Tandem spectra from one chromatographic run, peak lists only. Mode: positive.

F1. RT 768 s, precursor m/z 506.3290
**VS (above 50% of base peak)** 376.175 377.177
**S (15-50%)** 128.953 432.237 433.239
**M (4-15%)** 164.920 183.211 219.248 240.078 320.112 321.115 375.170 420.778 465.245 468.037 489.301
**W (below 4%)** 136.925

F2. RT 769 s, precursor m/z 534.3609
**VS (above 50% of base peak)** 433.240 489.302
**S (15-50%)** 376.174 377.177 432.237 534.359
**M (4-15%)** 128.954 195.004 375.170 488.299
**W (below 4%)** 90.023 93.890 99.869 111.852 145.032 270.895 270.990 354.975 397.279 452.840 502.351 509.661 529.474

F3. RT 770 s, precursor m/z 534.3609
**VS (above 50% of base peak)** 489.321
**S (15-50%)** 433.288 488.396
**M (4-15%)** 432.296
**W (below 4%)** 194.988 376.257 487.777 490.237 502.381 516.358 517.425

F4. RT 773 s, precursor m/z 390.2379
**VS (above 50% of base peak)** 306.165
**S (15-50%)** 307.122
**M (4-15%)** 223.078 362.242
**W (below 4%)** 372.277

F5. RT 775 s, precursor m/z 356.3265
**VS (above 50% of base peak)** 318.361 338.278
**S (15-50%)** 234.192 268.074 339.357
**M (4-15%)** 209.144 233.161 238.299 256.239 266.994 269.032 275.316 283.324 286.105 287.116 292.203 300.118 302.017 310.347 311.314 314.311 320.311 321.321
**W (below 4%)** 86.003 270.866 279.264 293.220 298.174

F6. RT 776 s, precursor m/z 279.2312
**VS (above 50% of base peak)** 261.199
**S (15-50%)** 127.017 135.056 243.209 262.249 263.255
**M (4-15%)** 81.071 95.085 109.105 123.027 137.048 149.045 151.041 153.028 163.059 165.071 167.107 177.172 179.099 181.188 195.102 205.173 209.131 219.157 223.142 233.190 244.203 245.228

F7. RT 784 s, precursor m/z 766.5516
**VS (above 50% of base peak)** 375.171
**S (15-50%)** 319.109
**M (4-15%)** 431.233
**W (below 4%)** 263.047

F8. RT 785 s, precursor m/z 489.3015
**VS (above 50% of base peak)** 376.175 377.178
**S (15-50%)** 433.240
**M (4-15%)** 128.953 320.112 321.115 375.170 432.235
**W (below 4%)** 179.123 234.127 249.802 300.887 319.108 342.226 344.196 349.181 450.531

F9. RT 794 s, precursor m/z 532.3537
**VS (above 50% of base peak)** 375.172 431.234
**S (15-50%)** 487.297
**M (4-15%)** 532.354
**W (below 4%)** 319.109

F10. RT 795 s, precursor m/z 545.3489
**VS (above 50% of base peak)** 527.558
**S (15-50%)** 181.041 248.062 293.107 297.137 301.329 411.227 419.042 439.406 446.349 478.826 485.350 515.314
**M (4-15%)** 149.072 227.096 266.096 283.142 303.340 348.256 380.407 388.315 394.362 415.274 451.338 468.491 484.340 494.412 502.103

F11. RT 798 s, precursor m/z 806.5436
**VS (above 50% of base peak)** 320.222
**S (15-50%)** 509.332 607.595
**M (4-15%)** 606.700 621.655 788.541
**W (below 4%)** 318.302 510.049 603.806 605.662 701.526 719.562 746.672 797.509

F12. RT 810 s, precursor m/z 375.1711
**VS (above 50% of base peak)** 319.109 375.172
**S (15-50%)** 263.047

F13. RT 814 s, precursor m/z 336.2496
**VS (above 50% of base peak)** 206.065 220.109 318.248
**S (15-50%)** 194.129
**M (4-15%)** 164.086 165.041 180.014 182.137 208.078 291.204 319.274
**W (below 4%)** 80.962 136.029 150.027 151.075 162.092 166.062 177.215 193.084 215.176 219.126 221.125 234.217 252.250 276.217 279.241 280.222 281.137

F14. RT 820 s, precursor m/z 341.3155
**VS (above 50% of base peak)** 296.299
**S (15-50%)** 323.283 324.218
**M (4-15%)** 221.078 251.194 281.310 295.263 299.271
**W (below 4%)** 148.944 177.137 181.169 193.080 197.117 205.101 219.110 229.156 239.203 247.083 263.186 270.128 271.234 282.261 283.119 284.121 285.144 294.281 306.334 325.250

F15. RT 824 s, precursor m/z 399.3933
**VS (above 50% of base peak)** 199.073
**S (15-50%)** 299.161
**M (4-15%)** 98.984 101.096 143.011 200.201
**W (below 4%)** 120.050 125.000 159.062 178.182 195.138 232.069 243.098 281.174 301.228 341.119 381.206

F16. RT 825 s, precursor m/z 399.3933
**VS (above 50% of base peak)** 299.129
**S (15-50%)** 200.125
**M (4-15%)** 199.006 300.109
**W (below 4%)** 255.235 342.255 343.288 381.252

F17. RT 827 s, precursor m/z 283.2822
**VS (above 50% of base peak)** 266.268
**S (15-50%)** 248.244 265.239
**M (4-15%)** 267.173
**W (below 4%)** 110.990 123.079 126.098 135.091 137.093 142.167 143.164 150.053 151.180 156.158 157.094 163.072 164.123 166.181 167.186 168.152 171.174 177.187 198.211 199.201 224.261 227.249 241.190 249.178

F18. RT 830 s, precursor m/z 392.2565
**VS (above 50% of base peak)** 307.184 308.187
**S (15-50%)** 306.180 374.243
**M (4-15%)** 290.182 309.171
**W (below 4%)** 103.048 135.896 200.922 207.113 222.851 224.111 225.113 257.038 264.001 280.199 289.179 289.964 364.249 388.919

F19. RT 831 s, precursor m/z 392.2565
**VS (above 50% of base peak)** 374.327
**S (15-50%)** 308.229
**M (4-15%)** 290.195 307.254
**W (below 4%)** 289.215 306.237 309.210 364.313 375.439

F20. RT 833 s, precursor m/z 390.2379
**VS (above 50% of base peak)** 306.207
**S (15-50%)** 307.187
**M (4-15%)** 362.289
**W (below 4%)** 223.109 372.373

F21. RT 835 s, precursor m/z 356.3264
**VS (above 50% of base peak)** 338.302
**S (15-50%)** 283.186 284.163 302.293 318.374 320.388 339.208
**M (4-15%)** 124.966 187.120 206.063 208.145 217.099 221.259 229.104 232.994 234.069 236.232 262.105 268.993 272.155 296.363 298.254 303.370 313.121 326.376 329.312 340.962
**W (below 4%)** 252.308

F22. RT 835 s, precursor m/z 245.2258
**VS (above 50% of base peak)** 245.224
**S (15-50%)** 121.039 133.012 135.110 147.038 149.035 161.104 163.117 175.113 189.142 203.193 217.172
**M (4-15%)** 95.030 109.105 119.020 123.100 137.073 177.100 227.205
**W (below 4%)** 67.100 81.114 93.101 97.133 104.966 107.137 151.130 162.032 165.155

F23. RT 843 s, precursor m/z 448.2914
**VS (above 50% of base peak)** 390.284
**S (15-50%)** 404.272
**M (4-15%)** 141.118 290.097 403.343 405.336 430.323 431.349 432.195
**W (below 4%)** 109.041 121.102 123.158 148.937 199.078 237.005 274.333 289.067 330.918 344.176 349.351 377.176 385.432 389.219 402.405 413.355 439.465 440.468 444.304

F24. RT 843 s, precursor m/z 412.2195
**VS (above 50% of base peak)** 355.150 356.158 412.220
**S (15-50%)** 313.152
**M (4-15%)** 257.090 369.215
**W (below 4%)** 298.076 328.163

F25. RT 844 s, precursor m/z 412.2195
**VS (above 50% of base peak)** 356.168
**S (15-50%)** 355.149 369.210
**M (4-15%)** 313.157 357.186
**W (below 4%)** 301.205 314.255 352.179 370.289 394.284 395.294

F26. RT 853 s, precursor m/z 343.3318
**VS (above 50% of base peak)** 280.265
**S (15-50%)** 261.226 271.203 297.245 325.314 326.267 341.287
**M (4-15%)** 190.130 193.066 205.188 213.182 221.159 225.153 231.177 239.015 253.204 255.030 259.033 269.189 281.274 285.252 289.048 298.353 299.317 307.368 313.152 315.364 316.368

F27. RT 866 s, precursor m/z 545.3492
**VS (above 50% of base peak)** 500.341 527.263 528.322
**S (15-50%)** 167.973 266.119 320.159 362.927 371.348 373.399 392.107 405.310 430.295 432.407 437.168 447.189 459.420 460.253 463.047 482.487 483.228 484.263 485.212 487.448 489.379 499.592 501.141 509.237 529.276

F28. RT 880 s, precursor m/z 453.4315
**VS (above 50% of base peak)** 226.193 227.171
**S (15-50%)** 228.181 435.419
**M (4-15%)** 312.320 436.469
**W (below 4%)** 128.943 192.163 210.173 255.157 265.152 351.189 367.702 369.187 372.220 381.441 393.345 395.326 396.214 410.226 417.471

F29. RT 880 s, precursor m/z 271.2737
**VS (above 50% of base peak)** 105.113 105.115 161.045 178.841 212.170 241.885

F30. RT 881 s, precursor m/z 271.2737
**VS (above 50% of base peak)** 253.250 254.268
**S (15-50%)** 163.130 169.126 173.212 189.133 199.076 201.108 210.950 213.038 215.143 215.819 225.219 235.222 236.214 239.111 243.214 244.160 255.183
**M (4-15%)** 83.090 112.096 145.049 157.066 159.162 175.131 177.077 198.046 230.028

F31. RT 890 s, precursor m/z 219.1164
**VS (above 50% of base peak)** 91.078 141.079
**S (15-50%)** 135.055 163.143 191.168 201.254
**M (4-15%)** 109.131 137.171 145.180 149.041 159.104 175.150 177.217 192.127
**W (below 4%)** 92.045 97.090 123.158 131.153 133.122 136.036 141.881 151.195 157.130 178.174 203.072

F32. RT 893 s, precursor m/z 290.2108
**VS (above 50% of base peak)** 290.214
**S (15-50%)** 208.128 262.228 272.241 273.212
**M (4-15%)** 178.188 180.179 192.170 194.074
**W (below 4%)** 109.048 133.050 137.074 151.058 152.146 166.143 168.096 175.153 188.187 193.140 206.195 217.211 227.173 230.211 231.197 255.289 261.239 263.221 274.211

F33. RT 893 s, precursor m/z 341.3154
**VS (above 50% of base peak)** 128.953
**S (15-50%)** 105.034 166.116 221.099 234.918 281.251
**M (4-15%)** 97.049 133.048 133.905 134.954 147.192 237.731

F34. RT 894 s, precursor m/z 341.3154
**VS (above 50% of base peak)** 296.292 323.363
**S (15-50%)** 221.008 281.216 299.298 324.225
**M (4-15%)** 81.101 105.115 122.943 137.082 138.076 182.234 185.144 209.239 214.197 219.162 223.190 245.130 247.252 263.124 269.230 277.214 279.322 282.176 285.224 295.199 309.174 326.153

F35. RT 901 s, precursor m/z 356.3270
**VS (above 50% of base peak)** 320.256
**S (15-50%)** 271.184
**M (4-15%)** 227.128 267.998 268.994 286.009 287.005
**W (below 4%)** 97.014 186.027 202.882 208.175 233.773 243.290 252.246 266.997 285.009 304.679

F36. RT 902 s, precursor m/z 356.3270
**VS (above 50% of base peak)** 320.240
**S (15-50%)** 227.138 338.309 339.211
**M (4-15%)** 268.024 269.113 271.211 318.351
**W (below 4%)** 199.120 219.212 255.135 267.226 270.211 279.346 282.181 284.162 285.977 286.967 296.046 298.261 300.127 302.028 311.281 312.273 315.969 321.175 328.009 340.930

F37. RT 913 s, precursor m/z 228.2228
**VS (above 50% of base peak)** 211.121
**S (15-50%)** 193.108
**M (4-15%)** 191.201 210.148
**W (below 4%)** 111.038 116.011 128.059 129.059 136.003 137.013 143.084 144.092 157.106 158.154 172.166 192.133 211.884

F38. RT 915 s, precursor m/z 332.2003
**VS (above 50% of base peak)** 119.086 128.953
**S (15-50%)** 147.079 151.937 196.072 204.880 230.036 274.912 274.961 282.131 302.120

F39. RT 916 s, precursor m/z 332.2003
**VS (above 50% of base peak)** 315.239
**S (15-50%)** 279.245 287.240 296.303 297.206 314.296
**M (4-15%)** 163.097 164.187 170.027 176.207 177.214 182.861 192.206 193.126 216.270 217.266 219.101 239.166 243.221 247.988 255.050 272.279 275.173 290.129 300.270 304.280 305.330 312.941

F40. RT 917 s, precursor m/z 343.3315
**VS (above 50% of base peak)** 298.261 325.189
**S (15-50%)** 223.162 280.274 283.212 287.199 326.245
**M (4-15%)** 109.093 179.179 192.950 207.967 215.081 221.087 239.249 245.159 250.209 271.145 297.307 307.234 311.360 313.213 327.274
**W (below 4%)** 133.038 202.967 268.313 275.195 295.185 301.122

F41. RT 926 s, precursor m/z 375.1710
**VS (above 50% of base peak)** 319.109 375.172
**S (15-50%)** 263.046

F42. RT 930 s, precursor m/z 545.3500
**VS (above 50% of base peak)** 184.003 527.370
**M (4-15%)** 185.013 266.159 387.389 485.255 486.177 526.451 528.398
**W (below 4%)** 165.991 257.795 291.307 297.274 320.248 329.340 339.104 359.405 363.257 397.076 425.053 427.511 460.752 484.140 487.443 500.271 501.242 509.593 529.359

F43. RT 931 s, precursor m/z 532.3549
**VS (above 50% of base peak)** 375.172 431.234
**S (15-50%)** 487.297
**M (4-15%)** 532.354
**W (below 4%)** 319.109

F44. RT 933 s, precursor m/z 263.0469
**VS (above 50% of base peak)** 245.207
**M (4-15%)** 95.092 123.061 135.081 149.053 163.078 165.063 175.128
**W (below 4%)** 81.057 97.071 109.118 111.083 121.040 127.097 133.093 137.098 141.053 147.103 151.121 155.129 161.155 179.162 189.212 203.241 205.236 207.205 217.278 221.275

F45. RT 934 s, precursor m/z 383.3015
**VS (above 50% of base peak)** 365.357
**S (15-50%)** 261.126 294.269 298.165 311.297 320.285 323.174 325.293 338.239 340.668 366.285
**M (4-15%)** 149.032 170.934 192.197 205.102 247.215 253.190 271.047 293.318 295.196 297.065 313.275 327.184 337.394 339.237 347.251 351.212 374.381

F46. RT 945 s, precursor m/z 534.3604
**VS (above 50% of base peak)** 376.175 377.178 433.240
**S (15-50%)** 432.237 489.303
**M (4-15%)** 375.172 431.233 534.357
**W (below 4%)** 119.912 151.818 189.939 305.156 320.111 368.124 382.868 397.160 488.296 509.119 519.307

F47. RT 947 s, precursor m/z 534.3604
**VS (above 50% of base peak)** 489.371
**S (15-50%)** 433.309 488.404
**M (4-15%)** 432.298
**W (below 4%)** 431.283 534.357

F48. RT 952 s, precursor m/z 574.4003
**VS (above 50% of base peak)** 389.391 529.480
**S (15-50%)** 487.309 521.558 556.478 557.646 565.579
**M (4-15%)** 254.072 337.241 382.244 403.414 419.494 431.462 465.306 477.473 483.568 488.668 493.504 511.532 513.620 514.251 516.508 530.548 538.454 539.546 549.828 555.693 567.609

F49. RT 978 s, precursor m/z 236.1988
**VS (above 50% of base peak)** 236.195
**M (4-15%)** 96.088 134.971 163.131 180.109 218.200 223.065

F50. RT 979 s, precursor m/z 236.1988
**VS (above 50% of base peak)** 195.032
**S (15-50%)** 218.279 236.202
**M (4-15%)** 219.227
**W (below 4%)** 81.081 95.062 116.964 135.015 147.159 166.159 177.121 179.055 180.208 194.165 195.862

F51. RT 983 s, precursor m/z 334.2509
**VS (above 50% of base peak)** 280.251 316.332
**S (15-50%)** 317.289
**M (4-15%)** 176.137 179.194 195.155 206.215 249.013 263.256 279.337 293.224 298.333 306.376
**W (below 4%)** 124.093 157.193 173.152 222.942 240.003 249.992 251.239 259.185 278.245 280.908 290.191 291.154 299.347 302.236 318.140

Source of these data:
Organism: Homo sapiens
MS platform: LTQ Orbitrap Velos
Material: Calu-3 2B4 cells
Method: lipidomics, positive mode
Treatment: MERS-CoV delta4b mutant infection
Time: 7 hours
Title: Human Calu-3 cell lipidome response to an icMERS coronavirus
